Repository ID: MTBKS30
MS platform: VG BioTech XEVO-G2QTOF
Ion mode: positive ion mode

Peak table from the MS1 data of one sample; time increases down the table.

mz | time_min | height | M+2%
592.348 | 11.99 | 1.1e2 | -
289.141 | 12.00 | 3.6e2 | -
425.157 | 12.00 | 2.0e2 | -
1013.652 | 12.00 | 1.3e2 | -
573.416 | 12.00 | 4.9e2 | -
234.959 | 12.00 | 2.4e2 | -
548.837 | 12.00 | 2.0e2 | -
574.411 | 12.00 | 1.9e2 | -
367.180 | 12.00 | 1.7e2 | -
814.478 | 12.00 | 1.5e2 | -
409.161 | 12.01 | 1.4e2 | -
684.574 | 12.01 | 1.4e2 | -
275.125 | 12.01 | 1.1e2 | -
529.387 | 12.02 | 3.8e2 | -
485.355 | 12.02 | 3.6e2 | -
728.594 | 12.02 | 1.7e2 | -
772.629 | 12.02 | 1.5e2 | -
279.102 | 12.02 | 1.4e2 | -
838.565 | 12.02 | 1.3e2 | -
281.294 | 12.02 | 1.2e2 | -
122.924 | 12.03 | 1.8e2 | -
617.459 | 12.03 | 1.7e2 | -
750.516 | 12.03 | 1.6e2 | -
441.316 | 12.03 | 1.2e2 | -
102.074 | 12.03 | 1.1e2 | -
275.121 | 12.03 | 1.1e2 | -
354.410 | 12.04 | 3.0e2 | -
236.961 | 12.04 | 2.5e2 | -
336.203 | 12.04 | 1.4e2 | -
527.317 | 12.04 | 1.4e2 | -
349.170 | 12.05 | 3.1e2 | -
365.157 | 12.05 | 2.3e2 | -
207.161 | 12.05 | 1.7e2 | -
425.163 | 12.05 | 1.4e2 | -
149.021 | 12.05 | 1.3e2 | -
661.476 | 12.06 | 2.5e2 | -
254.158 | 12.06 | 1.8e2 | -
277.109 | 12.06 | 1.5e2 | -
351.207 | 12.06 | 1.4e2 | -
240.159 | 12.06 | 4.0e2 | -
881.581 | 12.06 | 2.3e2 | -
112.087 | 12.06 | 2.0e2 | -
153.144 | 12.06 | 1.9e2 | -
701.537 | 12.07 | 1.9e2 | -
425.144 | 12.07 | 1.4e2 | -
279.093 | 12.07 | 1.4e2 | -
409.147 | 12.07 | 1.2e2 | -
179.062 | 12.07 | 1.2e2 | -
485.367 | 12.08 | 1.5e2 | -
185.116 | 12.08 | 1.4e2 | -
182.987 | 12.11 | 3.3e2 | -
441.342 | 12.11 | 2.4e2 | -
367.195 | 12.11 | 2.1e2 | -
191.959 | 12.11 | 1.8e2 | -
321.135 | 12.11 | 1.4e2 | -
347.183 | 12.11 | 1.1e2 | -
793.541 | 12.12 | 2.0e2 | -
187.125 | 12.12 | 1.5e2 | -
124.086 | 12.13 | 4.6e2 | -
428.377 | 12.13 | 2.5e2 | -
525.221 | 12.13 | 2.1e2 | -
425.160 | 12.13 | 1.6e2 | -
132.137 | 12.13 | 1.2e2 | -
277.985 | 12.13 | 1.2e2 | -
142.094 | 12.14 | 1.8e2 | -
189.958 | 12.14 | 1.6e2 | -
321.149 | 12.14 | 1.5e2 | -
337.211 | 12.14 | 1.4e2 | -
146.980 | 12.15 | 3.8e2 | -
112.086 | 12.15 | 3.6e2 | -
225.168 | 12.15 | 3.6e2 | -
354.402 | 12.15 | 2.8e2 | -
367.189 | 12.15 | 3.9e2 | -
815.495 | 12.15 | 3.5e2 | -
565.146 | 12.15 | 2.8e2 | -
428.387 | 12.15 | 2.3e2 | -
184.984 | 12.15 | 2.1e2 | -
200.161 | 12.15 | 1.9e2 | -
233.074 | 12.15 | 1.8e2 | -
141.956 | 12.15 | 1.4e2 | -
466.343 | 12.16 | 3.0e2 | -
130.156 | 12.16 | 2.4e2 | -
428.996 | 12.16 | 1.7e2 | -
429.238 | 12.16 | 1.5e2 | -
399.198 | 12.16 | 1.5e2 | -
153.138 | 12.17 | 5.3e2 | -
231.098 | 12.17 | 2.1e2 | -
789.481 | 12.17 | 2.0e2 | -
207.155 | 12.17 | 1.6e2 | -
112.019 | 12.17 | 1.4e2 | -
365.174 | 12.18 | 3.3e2 | -
816.527 | 12.18 | 2.1e2 | -
102.092 | 12.18 | 1.6e2 | -
349.178 | 12.19 | 4.3e2 | -
363.155 | 12.19 | 2.7e2 | -
381.165 | 12.19 | 2.4e2 | -
234.961 | 12.20 | 2.4e2 | -
233.080 | 12.20 | 2.0e2 | -
790.495 | 12.20 | 1.5e2 | -
383.179 | 12.20 | 1.4e2 | -
351.193 | 12.20 | 4.6e2 | -
369.200 | 12.20 | 1.4e2 | -
130.121 | 12.20 | 1.4e2 | -
235.137 | 12.21 | 1.4e2 | -
815.520 | 12.22 | 4.3e2 | -
111.019 | 12.22 | 3.2e2 | -
198.148 | 12.22 | 1.6e2 | -
110.023 | 12.25 | 1.6e2 | -
70.065 | 12.25 | 1.3e2 | -
200.165 | 12.25 | 2.6e2 | -
129.064 | 12.25 | 1.7e2 | -
129.108 | 12.25 | 1.3e2 | -
198.153 | 12.25 | 1.2e2 | -
604.510 | 12.25 | 1.2e2 | -
603.500 | 12.26 | 1.9e2 | -
275.126 | 12.26 | 1.5e2 | -
399.204 | 12.26 | 1.2e2 | -
158.119 | 12.27 | 3.4e2 | -
603.484 | 12.27 | 3.3e2 | -
413.171 | 12.27 | 1.6e2 | -
187.127 | 12.27 | 1.3e2 | -
141.961 | 12.28 | 1.9e2 | -
139.914 | 12.28 | 1.2e2 | -
240.159 | 12.28 | 3.6e2 | -
231.104 | 12.28 | 1.6e2 | -
349.184 | 12.29 | 3.6e2 | -
104.108 | 12.29 | 3.5e2 | -
236.143 | 12.29 | 2.9e2 | -
363.166 | 12.29 | 1.4e2 | -
365.168 | 12.30 | 2.9e2 | -
235.183 | 12.30 | 1.9e2 | -
335.201 | 12.31 | 3.5e2 | -
236.966 | 12.31 | 3.3e2 | -
525.227 | 12.31 | 2.0e2 | -
187.128 | 12.31 | 1.9e2 | -
349.176 | 12.31 | 5.1e2 | -
146.979 | 12.31 | 3.1e2 | -
353.204 | 12.31 | 1.5e2 | -
110.019 | 12.33 | 4.4e2 | -
254.155 | 12.33 | 2.7e2 | -
141.961 | 12.33 | 2.2e2 | -
226.181 | 12.33 | 1.9e2 | -
415.186 | 12.33 | 1.4e2 | -
347.187 | 12.33 | 1.3e2 | -
187.124 | 12.34 | 2.1e2 | -
391.285 | 12.34 | 1.5e2 | -
235.177 | 12.35 | 2.1e2 | -
425.156 | 12.35 | 1.9e2 | -
347.179 | 12.35 | 1.8e2 | -
365.159 | 12.35 | 1.7e2 | -
121.065 | 12.35 | 1.5e2 | -
565.152 | 12.39 | 3.0e2 | -
254.149 | 12.39 | 2.9e2 | -
85.072 | 12.39 | 2.8e2 | -
354.409 | 12.39 | 2.1e2 | -
337.208 | 12.39 | 1.3e2 | -
102.073 | 12.40 | 2.2e2 | -
132.136 | 12.40 | 1.3e2 | -
236.148 | 12.40 | 1.9e2 | -
198.144 | 12.40 | 1.5e2 | -
182.190 | 12.40 | 1.4e2 | -
231.092 | 12.40 | 1.4e2 | -
353.205 | 12.41 | 2.7e2 | -
366.372 | 12.41 | 2.7e2 | -
233.081 | 12.41 | 2.2e2 | -
100.077 | 12.41 | 2.1e2 | -
536.165 | 12.42 | 3.9e2 | -
171.151 | 12.42 | 2.8e2 | -
122.924 | 12.42 | 2.5e2 | -
353.216 | 12.42 | 1.5e2 | -
570.372 | 12.42 | 1.5e2 | -
607.281 | 12.42 | 1.3e2 | -
559.101 | 12.43 | 4.6e2 | -
537.166 | 12.43 | 2.3e2 | -
170.095 | 12.43 | 1.8e2 | -
607.300 | 12.43 | 1.3e2 | -
525.221 | 12.43 | 1.3e2 | -
367.177 | 12.44 | 2.3e2 | -
146.983 | 12.44 | 2.1e2 | -
235.179 | 12.44 | 1.8e2 | -
279.097 | 12.44 | 1.6e2 | -
121.067 | 12.44 | 1.2e2 | -
277.992 | 12.45 | 1.3e2 | -
409.167 | 12.45 | 1.1e2 | -
559.080 | 12.45 | 2.6e2 | -
289.135 | 12.45 | 2.1e2 | -
281.294 | 12.45 | 1.4e2 | -
428.997 | 12.45 | 1.4e2 | -
129.110 | 12.45 | 1.3e2 | -
254.160 | 12.46 | 1.6e2 | -
399.199 | 12.46 | 1.6e2 | -
251.187 | 12.46 | 1.4e2 | -
86.081 | 12.46 | 1.1e2 | -
335.202 | 12.47 | 4.4e2 | -
538.159 | 12.47 | 1.8e2 | -
189.051 | 12.47 | 1.2e2 | -
130.163 | 12.47 | 2.1e2 | -
104.110 | 12.47 | 1.8e2 | -
338.335 | 12.47 | 1.6e2 | -
369.201 | 12.47 | 1.2e2 | -
236.144 | 12.48 | 3.3e2 | -
158.116 | 12.48 | 2.7e2 | -
565.159 | 12.48 | 2.2e2 | -
142.098 | 12.48 | 1.5e2 | -
705.133 | 12.48 | 1.4e2 | -
337.216 | 12.48 | 1.2e2 | -
340.357 | 12.49 | 2.7e2 | -
537.157 | 12.49 | 2.0e2 | -
347.176 | 12.49 | 1.5e2 | -
186.980 | 12.49 | 1.3e2 | -
234.957 | 12.50 | 2.1e2 | -
251.182 | 12.50 | 1.5e2 | -
429.003 | 12.50 | 1.5e2 | -
363.165 | 12.50 | 1.4e2 | -
422.304 | 12.53 | 2.8e2 | -
353.207 | 12.53 | 2.5e2 | -
111.016 | 12.53 | 1.7e2 | -
415.182 | 12.53 | 1.4e2 | -
560.090 | 12.53 | 1.2e2 | -
254.150 | 12.54 | 2.9e2 | -
233.080 | 12.54 | 2.5e2 | -
231.099 | 12.54 | 2.0e2 | -
338.343 | 12.54 | 1.2e2 | -
89.505 | 12.55 | 1.4e2 | -
191.964 | 12.55 | 1.4e2 | -
369.196 | 12.55 | 1.3e2 | -
565.140 | 12.55 | 2.0e2 | -
112.019 | 12.55 | 1.3e2 | -
183.989 | 12.55 | 1.1e2 | -
354.405 | 12.56 | 2.6e2 | -
558.113 | 12.56 | 2.0e2 | -
237.144 | 12.56 | 1.2e2 | -
289.141 | 12.57 | 5.2e2 | -
234.963 | 12.57 | 4.1e2 | -
198.147 | 12.57 | 2.5e2 | -
353.212 | 12.57 | 2.5e2 | -
225.172 | 12.57 | 2.2e2 | -
143.124 | 12.57 | 1.8e2 | -
413.174 | 12.57 | 1.4e2 | -
236.962 | 12.57 | 3.7e2 | -
130.159 | 12.58 | 4.1e2 | -
337.220 | 12.58 | 1.2e2 | -
171.150 | 12.59 | 3.6e2 | -
235.180 | 12.59 | 2.8e2 | -
251.187 | 12.59 | 1.6e2 | -
240.159 | 12.60 | 4.6e2 | -
182.190 | 12.60 | 1.7e2 | -
207.155 | 12.60 | 1.6e2 | -
397.159 | 12.60 | 1.2e2 | -
112.086 | 12.61 | 5.6e2 | -
425.165 | 12.61 | 2.0e2 | -
254.155 | 12.62 | 3.8e2 | -
236.143 | 12.62 | 2.9e2 | -
158.120 | 12.62 | 2.8e2 | -
525.229 | 12.62 | 1.8e2 | -
379.155 | 12.62 | 1.6e2 | -
142.097 | 12.62 | 1.4e2 | -
363.169 | 12.62 | 1.2e2 | -
633.433 | 12.62 | 1.2e2 | -
141.956 | 12.62 | 3.3e2 | -
234.967 | 12.62 | 2.6e2 | -
565.136 | 12.62 | 1.9e2 | -
231.100 | 12.62 | 1.8e2 | -
130.124 | 12.62 | 1.3e2 | -
139.916 | 12.62 | 1.2e2 | -
207.161 | 12.63 | 2.2e2 | -
275.127 | 12.63 | 1.6e2 | -
231.095 | 12.64 | 2.0e2 | -
111.092 | 12.64 | 1.6e2 | -
226.170 | 12.64 | 1.5e2 | -
429.001 | 12.64 | 1.1e2 | -
225.166 | 12.67 | 4.3e2 | -
146.983 | 12.67 | 4.3e2 | -
365.166 | 12.67 | 2.7e2 | -
129.067 | 12.67 | 1.2e2 | -
88.075 | 12.67 | 1.1e2 | -
158.116 | 12.68 | 3.5e2 | -
363.160 | 12.68 | 1.6e2 | -
383.182 | 12.68 | 1.2e2 | -
399.196 | 12.70 | 1.8e2 | -
129.064 | 12.70 | 1.8e2 | -
143.127 | 12.70 | 1.4e2 | -
565.157 | 12.71 | 2.0e2 | -
70.065 | 12.71 | 2.0e2 | -
179.063 | 12.71 | 1.2e2 | -
189.961 | 12.72 | 2.1e2 | -
139.912 | 12.72 | 1.2e2 | -
351.193 | 12.74 | 4.0e2 | -
207.160 | 12.74 | 2.3e2 | -
254.156 | 12.74 | 1.5e2 | -
353.206 | 12.74 | 1.5e2 | -
335.198 | 12.75 | 4.9e2 | -
791.505 | 12.76 | 2.0e2 | -
240.163 | 12.76 | 1.5e2 | -
337.206 | 12.76 | 1.4e2 | -
183.985 | 12.77 | 1.9e2 | -
91.007 | 12.82 | 4.4e2 | -
181.986 | 12.82 | 3.8e2 | -
449.104 | 12.82 | 3.2e2 | -
163.040 | 12.82 | 3.2e2 | -
498.253 | 12.82 | 2.6e2 | -
137.963 | 12.82 | 2.3e2 | -
203.972 | 12.82 | 2.2e2 | -
183.993 | 12.82 | 1.4e2 | -
179.991 | 12.82 | 1.1e2 | -
114.017 | 12.83 | 3.5e2 | -
102.033 | 12.83 | 3.2e2 | -
109.521 | 12.83 | 2.7e2 | -
186.957 | 12.83 | 1.9e2 | -
154.968 | 12.84 | 4.4e2 | -
99.512 | 12.84 | 2.6e2 | -
224.987 | 12.84 | 2.6e2 | -
115.967 | 12.84 | 2.1e2 | -
92.005 | 12.84 | 1.4e2 | -
196.999 | 12.84 | 1.4e2 | -
191.480 | 12.84 | 1.3e2 | -
763.119 | 12.84 | 1.2e2 | -
167.009 | 12.84 | 1.9e2 | -
155.994 | 12.84 | 1.2e2 | -
158.002 | 12.85 | 4.4e2 | -
154.964 | 12.85 | 3.6e2 | -
242.985 | 12.85 | 1.7e2 | -
231.971 | 12.85 | 1.6e2 | -
302.896 | 12.85 | 1.5e2 | -
98.982 | 12.86 | 1.2e2 | -
183.960 | 12.87 | 1.7e2 | -
181.978 | 12.87 | 1.5e2 | -
124.958 | 12.87 | 1.4e2 | -
91.499 | 12.87 | 1.3e2 | -
166.951 | 12.87 | 1.2e2 | -
341.891 | 12.87 | 1.2e2 | -
199.986 | 12.87 | 1.1e2 | -
149.987 | 12.88 | 5.2e2 | -
89.506 | 12.88 | 4.0e2 | -
140.951 | 12.88 | 2.6e2 | -
224.990 | 12.88 | 2.3e2 | -
282.911 | 12.88 | 2.1e2 | -
125.964 | 12.88 | 1.8e2 | -
108.961 | 12.88 | 1.6e2 | -
127.970 | 12.88 | 1.2e2 | -
165.983 | 12.88 | 4.6e2 | -
151.974 | 12.88 | 1.2e2 | -
176.952 | 12.89 | 4.6e2 | -
196.995 | 12.89 | 1.5e2 | -
202.950 | 12.90 | 2.3e2 | -
169.003 | 12.90 | 1.3e2 | -
160.983 | 12.91 | 4.0e2 | -
144.986 | 12.91 | 1.6e2 | -
166.983 | 12.91 | 1.4e2 | -
284.910 | 12.91 | 3.9e2 | -
258.911 | 12.91 | 3.0e2 | -
249.913 | 12.91 | 2.6e2 | -
283.909 | 12.91 | 2.5e2 | -
213.888 | 12.91 | 2.3e2 | -
286.907 | 12.91 | 1.7e2 | -
190.954 | 12.91 | 1.3e2 | -
256.918 | 12.91 | 5.0e2 | -
161.980 | 12.91 | 1.6e2 | -
159.982 | 12.91 | 1.5e2 | -
214.899 | 12.92 | 1.8e2 | -
201.974 | 12.92 | 1.7e2 | -
280.915 | 12.92 | 1.4e2 | -
250.914 | 12.92 | 1.5e2 | -
147.928 | 12.92 | 1.2e2 | -
341.808 | 12.93 | 2.4e2 | -
167.989 | 12.93 | 1.9e2 | -
239.886 | 12.93 | 1.3e2 | -
109.523 | 12.93 | 1.2e2 | -
258.883 | 12.93 | 2.8e2 | -
354.838 | 12.93 | 2.7e2 | -
242.986 | 12.93 | 1.7e2 | -
355.844 | 12.93 | 1.7e2 | -
146.980 | 12.93 | 1.7e2 | -
90.507 | 12.96 | 3.4e2 | -
181.977 | 12.96 | 2.3e2 | -
102.034 | 12.96 | 2.0e2 | -
159.961 | 12.96 | 1.8e2 | -
242.880 | 12.96 | 1.8e2 | -
202.944 | 12.96 | 1.5e2 | -
111.987 | 12.96 | 1.3e2 | -
158.000 | 12.97 | 2.4e2 | -
155.993 | 12.97 | 1.2e2 | -
98.511 | 12.98 | 3.1e2 | -
111.523 | 12.98 | 2.8e2 | -
153.009 | 12.98 | 1.4e2 | -
90.504 | 12.99 | 2.2e2 | -
130.006 | 12.99 | 2.1e2 | -
186.978 | 12.99 | 2.1e2 | -
183.987 | 13.00 | 3.5e2 | -
152.994 | 13.00 | 1.2e2 | -
169.964 | 13.01 | 4.4e2 | -
180.990 | 13.01 | 2.6e2 | -
115.962 | 13.01 | 1.8e2 | -
143.963 | 13.01 | 1.5e2 | -
109.021 | 13.02 | 3.0e2 | -
147.970 | 13.02 | 2.0e2 | -
193.931 | 13.02 | 1.7e2 | -
174.955 | 13.02 | 1.4e2 | -
234.955 | 13.02 | 1.2e2 | -
241.889 | 13.03 | 3.0e2 | -
